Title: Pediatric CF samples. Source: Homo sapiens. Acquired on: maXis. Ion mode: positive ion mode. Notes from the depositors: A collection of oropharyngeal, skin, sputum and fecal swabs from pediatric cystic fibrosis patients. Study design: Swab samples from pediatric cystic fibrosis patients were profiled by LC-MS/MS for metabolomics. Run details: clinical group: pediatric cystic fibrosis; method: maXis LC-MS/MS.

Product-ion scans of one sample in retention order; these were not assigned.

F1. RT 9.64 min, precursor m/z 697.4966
695.3939 <1000> 133.0824 <53> 243.2101 <45> 313.0224 <45> 695.5414 <39>
209.1150 <38> 233.1736 <35> 113.0614 <31> 694.4614 <31> 679.4566 <30>
488.3277 <27> 563.3677 <27> 349.2639 <26> 369.0818 <26> 117.0890 <24>
329.2031 <24> 409.7724 <24> 694.3882 <23> 695.6880 <23> 415.2372 <20>
235.2027 <20> 291.2166 <20>

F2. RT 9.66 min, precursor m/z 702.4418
295.0069 <1000> 313.0183 <796> 249.0020 <365> 267.0114 <278> 369.0775 <249>
184.0718 <247> 223.0226 <232> 315.0322 <226> 297.0232 <206> 425.1432 <189>
296.0088 <164> 323.0792 <156> 314.0225 <134> 333.0344 <103> 379.1364 <103>
481.2076 <87> 371.0923 <84> 427.1562 <84> 380.1378 <69> 651.3301 <66>
339.2880 <57> 251.0231 <54> 435.1999 <49> 351.0707 <46> 509.2685 <45>
453.2110 <45> 702.4433 <45> 389.0972 <42>

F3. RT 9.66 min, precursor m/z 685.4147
297.0243 <1000> 295.0067 <921> 315.0359 <684> 249.0014 <575> 313.0181 <534>
267.0134 <323> 223.0219 <314> 225.0392 <273> 269.0326 <197> 205.0128 <163>
251.0135 <159> 425.1447 <148> 299.0023 <140> 682.5230 <135> 369.0842 <129>
221.0065 <120> 143.1072 <118> 298.0280 <118> 323.0729 <117> 133.0890 <111>
276.9954 <109> 316.0285 <106> 371.0979 <104> 682.4766 <103> 387.2398 <94>
296.0087 <93> 379.1410 <91> 316.0746 <89>

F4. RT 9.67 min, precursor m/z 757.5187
184.0719 <1000> 755.5573 <177> 576.4977 <140> 755.4692 <80> 754.5473 <72>
754.6160 <69> 505.3213 <62> 115.0752 <61> 175.1327 <58> 291.2158 <56>
560.4980 <55> 755.0353 <53> 117.0874 <48> 738.5568 <47> 157.1221 <46>
272.1786 <46> 233.1739 <45> 315.2916 <45> 561.5055 <45> 289.2046 <44>
737.5048 <44> 276.2265 <43> 561.3621 <41> 227.2330 <39> 270.7111 <38>
579.5129 <38> 311.1796 <37> 364.3332 <37>

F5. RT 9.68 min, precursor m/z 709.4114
709.4115 <1000> 707.3961 <456> 653.3481 <90> 651.3292 <68> 579.2783 <30>
577.2633 <26> 654.3486 <26> 652.3348 <23> 707.4774 <19> 595.2723 <19>
297.0222 <17> 597.2864 <15> 315.0350 <14> 523.2205 <12> 365.1397 <12>
521.1976 <12> 580.2776 <11> 605.3292 <11> 607.3483 <10> 298.0253 <10>
316.0429 <10> 551.2887 <9>

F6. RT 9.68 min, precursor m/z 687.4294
315.0337 <1000> 297.0245 <909> 225.0387 <258> 269.0297 <193> 687.4257 <166>
298.0282 <160> 316.0420 <144> 251.0198 <142> 249.0016 <132> 371.0916 <98>
207.0275 <92> 313.0180 <79> 295.0063 <76> 296.0126 <71> 223.0256 <68>
301.0198 <63> 685.4352 <57> 229.0327 <56> 183.0279 <53> 279.0139 <52>
323.0748 <50> 179.0335 <46> 335.0589 <45> 197.0399 <44> 226.0486 <44>
349.1991 <44> 283.0037 <43> 341.1658 <42>

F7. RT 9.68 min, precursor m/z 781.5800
779.4550 <1000> 184.0753 <948> 175.1315 <700> 117.0928 <558> 291.2179 <505>
233.1693 <496> 157.1223 <388> 781.5748 <354> 447.2881 <318> 331.2275 <311>
349.2550 <306> 262.1950 <257> 563.3773 <254> 255.1557 <237> 465.3631 <227>
367.2668 <202> 498.3651 <199> 166.1266 <186> 621.4059 <184> 347.2448 <178>
723.5083 <176> 273.1932 <175> 616.4529 <175> 779.5450 <172> 773.0688 <165>
365.1314 <162> 505.3308 <162> 737.4954 <160>

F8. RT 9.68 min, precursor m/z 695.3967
695.3993 <1000> 693.4478 <95> 521.2648 <92> 621.3261 <84> 593.3340 <82>
419.2015 <81> 639.3358 <71> 221.1336 <60> 399.2308 <59> 693.5233 <50>
171.1028 <44> 271.2479 <43> 692.4914 <42> 227.1171 <38> 413.2413 <35>
109.0996 <35> 179.1037 <35> 379.3413 <35> 637.3107 <35> 233.1734 <34>
537.3431 <34> 282.9957 <33> 539.4337 <33> 183.1305 <32> 269.2206 <32>
229.1468 <31> 415.2122 <31> 463.3526 <31>

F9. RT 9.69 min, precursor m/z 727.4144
724.3970 <1000> 727.4122 <564> 725.3951 <456> 723.3885 <243> 361.2704 <174>
666.4809 <165> 668.3418 <165> 184.0709 <125> 667.3270 <123> 724.5259 <118>
295.0090 <111> 279.2603 <110> 725.5779 <102> 725.5383 <98> 339.2882 <97>
95.0838 <92> 533.3107 <87> 724.5802 <82> 724.9567 <81> 339.3319 <81>
725.4941 <79> 724.3348 <76> 433.2580 <70> 584.5069 <70> 280.2628 <67>
123.0787 <65> 542.4901 <65> 161.0368 <64>

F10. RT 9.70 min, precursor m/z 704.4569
297.0241 <1000> 315.0333 <928> 371.0959 <225> 313.0172 <199> 295.0080 <170>
427.1570 <168> 298.0258 <153> 225.0367 <141> 184.0732 <133> 651.3346 <120>
316.0381 <118> 223.0234 <113> 267.0109 <106> 249.0035 <85> 251.0183 <83>
269.0309 <77> 333.0382 <76> 369.0811 <71> 701.4553 <60> 296.0093 <58>
372.0970 <51> 577.2609 <49> 323.0755 <48> 279.0118 <47> 425.1412 <38>
428.1580 <35> 305.0672 <34> 353.0881 <31>

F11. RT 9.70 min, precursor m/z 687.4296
297.0227 <1000> 315.0361 <474> 225.0367 <150> 298.0280 <133> 295.0060 <118>
248.9996 <115> 251.0160 <84> 371.0973 <84> 279.0105 <84> 301.0154 <82>
269.0276 <78> 267.0105 <69> 333.0432 <66> 316.0370 <66> 207.0287 <62>
270.0371 <61> 179.0308 <57> 229.0319 <49> 255.0131 <44> 353.0829 <41>
211.0215 <39> 685.4620 <39> 223.0279 <38> 224.0198 <35> 177.0166 <31>
317.0405 <31> 427.1577 <29> 297.1032 <28>

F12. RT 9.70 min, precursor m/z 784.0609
175.1327 <1000> 184.0726 <742> 784.0599 <586> 117.0911 <567> 233.1734 <559>
291.2144 <531> 215.1443 <394> 186.1248 <383> 781.5778 <277> 447.2921 <260>
157.1215 <258> 563.3779 <247> 505.3318 <233> 407.3047 <219> 101.0944 <218>
244.1657 <216> 389.2561 <208> 465.3450 <185> 679.4633 <178> 619.3981 <178>
483.3523 <170> 737.4968 <158> 273.1896 <154> 621.4161 <154> 115.0749 <149>
206.1423 <139> 99.0797 <135> 331.2306 <134>

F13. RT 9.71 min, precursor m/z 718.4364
423.1995 <1000> 323.1464 <362> 367.1384 <305> 295.1508 <186> 239.0922 <176>
497.2781 <163> 424.1998 <162> 293.0653 <133> 310.9992 <130> 267.0866 <128>
311.0727 <119> 264.9957 <114> 397.2188 <111> 255.0106 <107> 525.2723 <105>
349.1250 <87> 321.0591 <74> 667.3211 <69> 283.0046 <67> 324.1557 <65>
395.1346 <64> 237.0028 <57> 294.0688 <56> 312.0777 <55> 292.9901 <53>
184.0728 <52> 296.1570 <43> 451.1942 <43>

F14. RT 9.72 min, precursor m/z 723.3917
723.3911 <1000> 667.3322 <208> 668.3336 <84> 611.2634 <53> 721.4150 <46>
337.1039 <38> 333.0362 <33> 721.5023 <19> 413.2655 <18> 424.2058 <16>
555.2085 <16> 593.2677 <15> 521.2732 <14> 361.2722 <14> 612.2695 <13>
203.1831 <13> 599.4399 <11> 389.1013 <11> 414.2597 <11> 239.0879 <10>
622.3369 <10> 537.2006 <9> 720.3994 <9> 323.1512 <9> 294.0624 <8>
594.2635 <8> 425.2070 <8> 522.2726 <8>

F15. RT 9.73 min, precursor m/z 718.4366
423.2011 <1000> 497.2702 <434> 367.1352 <404> 323.1458 <359> 424.2055 <337>
311.0744 <300> 339.0720 <268> 267.0845 <263> 349.1279 <240> 239.0903 <239>
397.2203 <216> 311.0035 <210> 525.2634 <203> 283.0106 <194> 293.0663 <160>
255.0081 <144> 425.2103 <142> 295.1532 <142> 333.0333 <142> 498.2744 <121>
395.1302 <114> 368.1472 <110> 264.9937 <102> 295.0765 <94> 309.2789 <94>
324.1446 <91> 294.0662 <90> 329.0091 <89>

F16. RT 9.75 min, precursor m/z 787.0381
787.0382 <1000> 784.5608 <499> 233.1712 <465> 505.3342 <451> 184.0707 <426>
175.1339 <421> 447.2937 <362> 389.2479 <336> 393.2915 <305> 621.4222 <302>
117.0921 <299> 244.1622 <279> 563.3729 <260> 679.4660 <252> 215.1414 <243>
273.1867 <238> 737.5009 <229> 785.0588 <222> 784.0654 <220> 291.2139 <214>
506.3386 <199> 448.2945 <189> 157.1228 <187> 186.1235 <172> 413.2678 <167>
564.3789 <157> 680.4705 <153> 197.1108 <135>

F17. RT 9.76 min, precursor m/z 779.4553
779.4533 <1000> 175.1307 <702> 233.1722 <416> 117.0898 <338> 291.2125 <261>
389.2501 <168> 115.0762 <164> 99.0799 <164> 157.1224 <151> 621.4135 <140>
407.2968 <139> 367.2617 <136> 349.2568 <135> 413.2633 <131> 679.4595 <130>
184.0762 <117> 137.1048 <114> 505.3295 <109> 159.1366 <100> 483.3569 <97>
425.3076 <96> 705.3679 <92> 465.3430 <90> 393.2924 <89> 447.2917 <85>
777.4437 <84> 231.1577 <82> 309.2233 <78>

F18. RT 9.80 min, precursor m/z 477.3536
477.3529 <1000> 125.0923 <135> 149.1326 <128> 105.0699 <101> 109.1010 <87>
107.0830 <86> 427.3831 <70> 163.1441 <69> 109.0684 <64> 153.0942 <64>
119.0812 <62> 95.0507 <58> 127.1024 <58> 124.0807 <56> 351.2971 <56>
167.1470 <55> 111.0793 <54> 173.1228 <52> 191.1890 <51> 175.1545 <51>
233.1904 <50> 95.0844 <47> 425.3805 <47> 339.3052 <46> 183.1694 <45>
107.0506 <43> 177.1665 <41> 370.2838 <41>

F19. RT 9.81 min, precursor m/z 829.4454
829.4448 <1000> 826.6124 <206> 315.0948 <170> 115.0777 <158> 365.1417 <130>
827.6005 <122> 483.3679 <120> 827.5084 <108> 171.1405 <104> 233.1119 <96>
515.3754 <84> 184.0762 <82> 826.5177 <75> 489.3590 <74> 564.2668 <72>
484.3886 <71> 99.0444 <68> 185.1209 <68> 133.0785 <65> 200.1386 <64>
743.0823 <63> 773.5090 <61> 237.1824 <61> 433.2236 <59> 714.4052 <59>
137.0988 <59> 825.6017 <59> 475.1263 <58>

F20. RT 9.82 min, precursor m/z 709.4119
709.4101 <1000> 365.1335 <136> 653.3498 <115> 707.4573 <85> 579.2779 <82>
316.0340 <57> 706.8151 <56> 707.4022 <55> 706.4904 <53> 315.0362 <48>
298.0258 <44> 654.3503 <38> 167.1456 <36> 523.2136 <32> 167.1143 <31>
299.0259 <29> 209.1161 <27> 437.2133 <27> 707.1659 <26> 143.1053 <25>
335.0562 <24> 195.1242 <23> 226.0343 <23> 597.2952 <23> 187.1129 <22>
183.2088 <21> 366.1327 <20> 581.2782 <20>

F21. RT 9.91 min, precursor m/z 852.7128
283.2611 <1000> 852.7172 <326> 284.2655 <206> 285.2665 <69> 849.4554 <58>
850.5757 <54> 309.2454 <51> 415.2574 <48> 277.2045 <44> 808.0190 <40>
281.2075 <40> 653.4823 <37> 848.6553 <37> 850.4739 <37> 539.1273 <37>
849.5525 <37> 425.3156 <35> 563.3798 <35> 140.0700 <35> 221.1365 <34>
623.4164 <34> 831.6427 <34> 175.1239 <33> 652.5869 <33> 337.1064 <32>
593.4093 <31> 849.6174 <31> 416.3313 <30>

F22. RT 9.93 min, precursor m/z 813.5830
175.1331 <1000> 117.0917 <744> 233.1740 <502> 813.5842 <426> 447.2961 <373>
291.2192 <371> 186.1252 <314> 595.2750 <310> 563.3740 <299> 539.2057 <270>
273.1834 <269> 215.1485 <260> 157.1190 <256> 99.0796 <235> 621.4180 <229>
505.3351 <229> 811.6117 <228> 389.2557 <224> 159.1390 <205> 409.0790 <203>
564.3702 <194> 810.5989 <188> 679.4520 <174> 302.7104 <172> 465.3435 <170>
811.5508 <167> 809.6934 <161> 284.2650 <161>

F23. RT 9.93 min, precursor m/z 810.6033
808.6879 <1000> 283.2624 <699> 233.1740 <584> 808.5903 <361> 186.1234 <312>
117.0934 <279> 810.5978 <252> 175.1354 <251> 157.1212 <237> 505.3366 <220>
807.5518 <193> 291.2159 <184> 133.0840 <172> 795.5418 <169> 244.1643 <163>
302.2078 <161> 558.4183 <161> 465.3398 <153> 115.0750 <151> 215.1396 <143>
619.3961 <135> 358.2746 <130> 331.2218 <126> 616.4656 <126> 368.2723 <114>
273.2065 <112> 545.3702 <111> 193.1435 <107>

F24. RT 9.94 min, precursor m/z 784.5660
184.0722 <1000> 782.5706 <543> 781.5825 <288> 780.4509 <265> 117.0886 <250>
233.1744 <240> 781.4601 <230> 625.5577 <209> 624.5658 <181> 781.5226 <166>
606.5427 <153> 445.2714 <137> 175.1309 <126> 243.1564 <111> 447.8167 <107>
389.2500 <99> 387.2343 <96> 523.3877 <94> 732.5374 <90> 782.6683 <89>
173.1167 <85> 219.0992 <83> 621.4236 <83> 399.2474 <81> 733.5645 <78>
636.3591 <77> 85.0681 <76> 503.3506 <76>

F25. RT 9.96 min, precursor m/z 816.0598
816.0612 <1000> 813.6456 <584> 175.1312 <396> 813.5902 <322> 117.0917 <293>
186.1221 <282> 389.2533 <247> 505.3257 <247> 447.2924 <223> 621.4139 <219>
563.3783 <210> 813.0753 <202> 302.2097 <197> 157.1214 <193> 291.2133 <187>
233.1765 <184> 244.1664 <179> 206.1404 <172> 215.1468 <164> 622.4244 <158>
737.5089 <155> 814.0944 <154> 273.1872 <139> 795.5397 <137> 679.4594 <120>
409.0767 <116> 619.4030 <110> 564.3752 <109>

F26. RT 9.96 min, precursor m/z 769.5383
117.0935 <1000> 233.1735 <693> 200.1222 <579> 765.4511 <572> 767.4993 <545>
766.5388 <534> 175.1436 <493> 311.2274 <467> 87.0448 <464> 599.4366 <424>
531.2719 <410> 261.1715 <381> 279.1847 <370> 435.2934 <370> 291.2129 <363>
766.4756 <363> 349.2594 <361> 313.7310 <352> 381.0413 <350> 465.3390 <350>
366.1349 <345> 337.2171 <343> 193.1411 <336> 271.2682 <334> 679.4441 <330>
229.1426 <328> 131.1065 <323> 331.2133 <323>

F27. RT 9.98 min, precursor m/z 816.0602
816.0618 <1000> 813.5880 <322> 505.3349 <267> 186.1232 <261> 813.0793 <228>
244.1623 <221> 175.1340 <217> 447.2893 <214> 215.1429 <197> 563.3739 <191>
389.2511 <172> 273.1840 <167> 291.2166 <152> 233.1745 <150> 737.4991 <146>
117.0908 <141> 814.0827 <132> 679.4595 <127> 302.2079 <118> 621.4124 <113>
331.2262 <107> 157.1210 <90> 448.2965 <81> 157.1031 <76> 795.5393 <73>
738.5049 <73> 680.4612 <63> 622.4265 <62>

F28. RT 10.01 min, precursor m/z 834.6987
309.2776 <1000> 310.2769 <201> 175.1378 <179> 491.3760 <141> 337.0975 <139>
707.4064 <122> 341.0199 <120> 522.3857 <108> 639.3473 <108> 311.2874 <106>
447.2745 <106> 351.0085 <102> 355.2476 <101> 193.1182 <97> 510.2134 <95>
184.0742 <93> 735.3973 <92> 187.1498 <90> 280.2661 <89> 735.3654 <87>
519.4058 <83> 636.5109 <81> 134.1030 <79> 533.3893 <79> 618.5120 <78>
143.1361 <76> 335.1414 <76> 353.0854 <74>

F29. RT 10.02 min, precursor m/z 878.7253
309.2775 <1000> 533.3787 <519> 878.7207 <254> 310.2824 <207> 535.3783 <148>
875.6263 <145> 876.6563 <131> 678.5925 <98> 177.1208 <97> 369.2385 <96>
213.1663 <95> 397.2807 <86> 679.6099 <85> 292.2184 <83> 565.4218 <83>
273.1856 <82> 310.2467 <81> 444.2862 <81> 184.0706 <79> 876.5930 <78>
203.0286 <77> 285.1716 <76> 874.7014 <76> 291.2702 <74> 875.5868 <74>
133.0854 <73> 624.5679 <73> 227.1587 <71>

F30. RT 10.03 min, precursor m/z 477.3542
477.3517 <1000> 475.3411 <180> 192.1796 <145> 193.0835 <114> 219.1004 <112>
219.0112 <106> 187.1574 <93> 151.1123 <89> 203.1802 <85> 105.0871 <81>
171.0295 <80> 111.0810 <79> 185.1306 <78> 125.0981 <76> 246.1503 <76>
123.1178 <75> 457.8549 <72> 126.1322 <71> 121.0994 <70> 82.0724 <68>
167.1077 <68> 382.3671 <68> 149.1270 <65> 111.1001 <64> 123.0797 <63>
177.0834 <63> 109.1056 <60> 183.0641 <60>

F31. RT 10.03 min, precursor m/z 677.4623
365.1340 <1000> 677.4586 <667> 337.1049 <367> 675.5182 <194> 283.2653 <173>
674.5251 <135> 525.3320 <105> 338.1050 <98> 674.4858 <95> 201.1647 <94>
184.0748 <90> 467.3791 <87> 366.1318 <74> 293.2261 <71> 284.2744 <68>
641.4128 <65> 191.1218 <65> 662.6132 <61> 227.1430 <61> 227.2060 <61>
263.1491 <58> 309.1319 <56> 642.4797 <56> 264.2706 <54> 379.2466 <54>
421.2176 <53> 99.0450 <52> 273.1292 <52>

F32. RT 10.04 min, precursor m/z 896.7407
283.2612 <1000> 896.7458 <303> 284.2685 <181> 816.0627 <130> 445.2273 <100>
815.5522 <97> 183.2127 <83> 895.0905 <72> 219.1037 <70> 131.0696 <63>
894.6307 <63> 233.1673 <57> 597.4655 <57> 337.1051 <55> 259.2278 <53>
244.1640 <53> 161.1232 <52> 431.2406 <51> 423.2640 <51> 511.8924 <51>
243.1440 <50> 475.3689 <50> 816.5474 <50> 265.1652 <49> 465.2914 <49>
111.0830 <48> 191.1442 <48> 277.2120 <48>

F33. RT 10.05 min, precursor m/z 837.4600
837.4636 <1000> 309.2785 <931> 310.2839 <255> 835.4688 <103> 834.7051 <95>
835.5925 <94> 834.4572 <91> 833.6203 <71> 833.5588 <70> 177.1086 <61>
133.0855 <60> 781.4078 <55> 833.4668 <51> 835.6629 <51> 283.2644 <49>
301.1699 <49> 372.2480 <48> 782.4120 <47> 295.2202 <45> 249.1856 <45>
383.2394 <45> 454.4179 <45> 538.2629 <44> 566.4051 <44> 195.1216 <43>
767.4373 <41> 285.2091 <41> 221.1326 <40>

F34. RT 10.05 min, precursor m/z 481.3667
481.3627 <1000> 135.1178 <148> 479.3618 <141> 178.1265 <120> 133.0877 <105>
219.1650 <92> 478.3773 <92> 101.0578 <91> 163.1115 <88> 169.0471 <83>
291.3005 <75> 325.1935 <66> 93.0682 <65> 244.1715 <62> 97.0282 <61>
321.1826 <61> 149.1296 <60> 279.2271 <57> 376.2318 <57> 337.1036 <53>
405.3581 <53>

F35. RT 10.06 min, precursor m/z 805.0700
233.1736 <1000> 283.2595 <818> 117.0901 <804> 291.2176 <770> 175.1331 <573>
157.1220 <439> 365.1386 <424> 736.5319 <413> 471.1448 <387> 527.2125 <344>
465.3637 <339> 186.1216 <325> 795.5443 <323> 389.2517 <282> 737.5342 <280>
215.1413 <270> 802.5738 <257> 803.5257 <238> 429.2856 <237> 367.2680 <229>
657.3469 <227> 389.3085 <225> 561.3625 <219> 713.3907 <219> 563.3738 <216>
801.5831 <214> 349.2544 <210> 337.1138 <208>

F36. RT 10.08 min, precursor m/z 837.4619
837.4562 <1000> 309.2774 <742> 835.4783 <417> 310.2849 <173> 834.7026 <148>
175.1367 <78> 781.4035 <76> 835.7065 <74> 177.1112 <70> 149.0937 <66>
505.3531 <59> 89.0612 <57> 171.1177 <48> 737.4871 <47> 823.5703 <47>
835.6420 <46> 242.2488 <45> 337.1011 <45> 353.1891 <41> 379.2959 <41>
782.4640 <41> 513.1472 <41> 299.2306 <40> 380.0729 <40> 359.0223 <40>
233.1612 <38> 563.1964 <38> 363.2579 <38>

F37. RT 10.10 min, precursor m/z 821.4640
821.4627 <1000> 819.6211 <37> 765.4016 <36> 817.5621 <28> 749.3718 <26>
817.0698 <22> 705.3837 <22> 395.2147 <22> 819.5621 <21> 524.2742 <19>
133.0856 <19> 173.1199 <19> 283.1841 <19> 365.1291 <19> 767.3900 <19>
184.0733 <18> 481.3600 <18> 819.4329 <18> 723.3942 <18> 239.1640 <17>
748.3951 <17> 354.0096 <17> 819.4887 <17> 353.0087 <16> 419.1364 <15>
497.2741 <15> 818.5694 <15> 323.2523 <15>

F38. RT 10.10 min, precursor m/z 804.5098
341.0108 <1000> 415.0825 <855> 283.2601 <715> 359.0225 <705> 471.1522 <366>
342.0146 <342> 365.1329 <319> 313.0197 <313> 117.0906 <302> 527.2077 <238>
465.3689 <217> 115.0730 <215> 269.0233 <195> 323.0078 <186> 801.5413 <183>
472.1486 <179> 233.1721 <178> 251.0143 <178> 217.1570 <174> 353.0772 <169>
489.3931 <168> 425.1386 <164> 801.5944 <133> 453.1391 <131> 398.0858 <129>
184.0799 <127> 389.2499 <117> 397.0870 <115>

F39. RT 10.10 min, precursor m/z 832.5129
309.2791 <1000> 537.2682 <674> 639.3388 <609> 538.2649 <399> 341.0114 <308>
369.0042 <260> 335.1472 <247> 435.2044 <245> 640.3367 <231> 379.1366 <210>
279.0842 <189> 381.1490 <177> 481.1982 <171> 583.2736 <163> 425.1487 <156>
365.1431 <154> 359.0243 <148> 409.2240 <134> 829.5897 <132> 279.0087 <127>
251.0136 <124> 509.2686 <123> 527.2110 <112> 491.3652 <110> 367.0222 <109>
163.0695 <108> 423.0986 <104> 309.2467 <100>

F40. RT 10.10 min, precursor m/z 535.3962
535.3891 <1000> 533.3821 <495> 277.1479 <163> 159.1136 <160> 153.0933 <140>
465.3742 <115> 422.7680 <109> 139.1710 <97> 250.1124 <93> 117.0713 <89>
226.9505 <83> 131.0874 <81> 163.1447 <81> 139.0311 <77> 122.0722 <76>
137.1328 <74> 185.1853 <71> 210.1312 <71> 226.1120 <68> 255.1568 <68>
476.3751 <68> 315.0912 <66> 269.0904 <65> 527.5546 <63> 314.1657 <63>
532.4310 <62> 215.1757 <59> 259.2032 <59>

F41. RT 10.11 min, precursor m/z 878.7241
309.2774 <1000> 451.3517 <677> 469.3647 <372> 452.3539 <264> 878.7222 <247>
310.2793 <204> 309.2346 <95> 808.5872 <87> 470.3643 <86> 291.2657 <67>
117.0922 <65> 875.6797 <64> 177.1106 <56> 874.6681 <55> 876.4672 <55>
492.3778 <52> 876.6076 <51> 447.2878 <48> 534.3958 <45> 311.2887 <44>
451.6771 <44> 553.4120 <43> 442.3574 <43> 467.3735 <42> 736.5442 <42>
149.1325 <41> 876.6536 <40> 221.1366 <39>

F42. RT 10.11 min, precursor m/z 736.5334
184.0722 <1000> 736.5261 <343> 239.1435 <147> 125.0953 <140> 733.4927 <137>
734.5616 <133> 215.1226 <129> 421.3558 <88> 271.2659 <82> 149.1338 <81>
190.1256 <79> 305.2479 <78> 183.2126 <77> 133.0949 <77> 227.1808 <77>
123.0928 <72> 185.0762 <72> 279.2130 <72> 561.3998 <72> 135.1144 <71>
323.2557 <71> 575.3847 <71> 261.1783 <70> 291.1966 <69> 678.4851 <68>
325.2702 <67> 413.3076 <66> 734.4424 <65>

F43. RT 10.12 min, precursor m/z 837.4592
837.4609 <1000> 309.2776 <183> 835.4780 <158> 781.3942 <57> 834.7072 <43>
310.2747 <36> 835.6978 <32> 640.3381 <26> 539.2736 <23> 834.4637 <21>
835.5842 <20> 834.5963 <19> 782.4142 <19> 833.5679 <18> 279.0920 <16>
783.4035 <16> 365.1377 <15> 833.4692 <15> 834.6458 <15> 407.3341 <15>
353.2988 <14> 538.2766 <14> 835.3976 <14> 108.0862 <13> 175.1374 <12>
337.1110 <12> 209.1160 <12> 312.2919 <11>

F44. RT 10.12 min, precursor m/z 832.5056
309.2766 <1000> 639.3314 <679> 537.2693 <645> 481.2051 <312> 538.2700 <266>
640.3392 <256> 435.1960 <201> 341.0118 <174> 310.2761 <137> 781.3987 <136>
351.0684 <121> 379.0679 <119> 830.5775 <116> 436.2054 <108> 409.2191 <101>
527.2172 <100> 539.2720 <100> 665.3501 <96> 387.0062 <95> 423.0899 <92>
453.1337 <90> 433.1483 <88> 583.2817 <87> 377.0920 <86> 335.1439 <84>
407.0601 <83> 227.1327 <82> 295.0076 <81>

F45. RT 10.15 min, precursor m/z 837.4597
837.4603 <1000> 309.2795 <165> 835.4820 <142> 781.3973 <47> 310.2803 <31>
835.6884 <28> 538.2757 <27> 834.7079 <26> 436.2151 <22> 782.4134 <20>
175.1338 <19> 782.3790 <18> 117.0899 <18> 291.2075 <16> 408.1392 <15>
435.1934 <15> 539.2674 <14> 311.2939 <12> 833.6432 <12> 834.4738 <10>
111.0936 <10> 441.3530 <10> 669.3423 <10> 505.3409 <10> 438.2088 <10>
226.9531 <9> 447.2994 <9> 751.4688 <9>

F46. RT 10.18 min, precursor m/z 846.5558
355.0279 <1000> 844.5815 <646> 356.0323 <405> 411.0862 <228> 843.5966 <192>
467.1473 <168> 541.2247 <159> 597.2902 <154> 727.4225 <140> 680.4608 <134>
485.1631 <133> 412.0927 <114> 844.1014 <111> 117.0886 <109> 738.5177 <101>
737.5142 <97> 505.3429 <95> 598.2842 <94> 621.4102 <89> 429.1027 <89>
337.0250 <88> 563.3652 <88> 565.4116 <86> 381.0526 <85> 175.1296 <80>
842.6514 <79> 252.1865 <77> 483.1629 <76>

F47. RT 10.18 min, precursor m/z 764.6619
283.2625 <1000> 184.0715 <379> 284.2670 <248> 764.6652 <91> 337.1057 <82>
260.2332 <69> 185.0732 <60> 135.1179 <50> 97.1054 <48> 761.5276 <47>
762.5547 <46> 762.6072 <45> 159.1177 <44> 325.2144 <42> 762.4827 <41>
199.1465 <40> 577.5131 <40> 283.2260 <38> 284.1097 <34> 184.1576 <32>
279.1920 <30> 237.1808 <29> 111.0563 <29> 552.3491 <29> 111.0792 <28>
387.2557 <28> 524.3331 <28> 761.4340 <28>

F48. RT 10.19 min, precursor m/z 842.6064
175.1305 <1000> 117.0895 <908> 233.1735 <800> 839.6579 <650> 839.4631 <638>
840.6658 <578> 838.4630 <497> 842.6023 <456> 447.2898 <409> 839.6154 <409>
563.3732 <290> 679.4641 <267> 840.4728 <261> 365.1345 <246> 157.1237 <245>
215.1455 <242> 465.3428 <235> 206.1346 <227> 273.1866 <219> 186.1234 <199>
292.2136 <195> 386.7900 <190> 115.0726 <180> 291.2130 <178> 366.1339 <178>
737.5071 <166> 497.3234 <164> 840.5619 <163>

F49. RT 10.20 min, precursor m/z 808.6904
283.2612 <1000> 284.2650 <183> 497.3201 <154> 233.1769 <106> 808.6844 <100>
184.0741 <98> 175.1324 <90> 337.1006 <85> 365.1391 <76> 117.0936 <73>
498.3305 <69> 447.2935 <62> 157.1194 <56> 505.3323 <48> 221.1338 <48>
89.0608 <47> 327.2863 <44> 621.4127 <42> 805.5522 <40> 679.4675 <35>
425.3141 <33> 219.1347 <32> 806.5392 <29> 749.5129 <29> 292.2211 <26>
372.2219 <26> 389.2481 <26> 186.1223 <26>

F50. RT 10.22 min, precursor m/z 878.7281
309.2769 <1000> 878.7244 <448> 310.2826 <221> 451.0600 <162> 115.0761 <139>
376.9912 <133> 117.0898 <124> 311.2846 <122> 808.5679 <112> 433.0444 <110>
315.2888 <99> 875.7076 <87> 505.3283 <78> 802.6097 <78> 395.0007 <76>
183.2108 <74> 563.1956 <72> 845.0779 <70> 177.1111 <67> 507.1257 <64>
675.3133 <63> 330.9821 <61> 619.2694 <61> 489.3506 <59> 399.2424 <58>
447.2855 <56> 680.5001 <54> 283.2696 <53>

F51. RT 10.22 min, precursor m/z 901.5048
901.5065 <1000> 283.2627 <105> 897.6513 <51> 284.2684 <49> 899.6058 <47>
899.7457 <44> 899.6967 <44> 133.0867 <37> 899.4875 <37> 898.6962 <35>
898.7565 <32> 377.9932 <29> 635.3283 <29> 621.2632 <27> 495.1498 <24>
899.5432 <24> 536.4034 <23> 333.2323 <22> 617.4781 <22> 314.1654 <22>
835.5677 <22> 248.2367 <22> 137.0601 <21> 262.2498 <21> 563.5207 <21>
479.3937 <21> 95.0818 <20> 508.1256 <20>
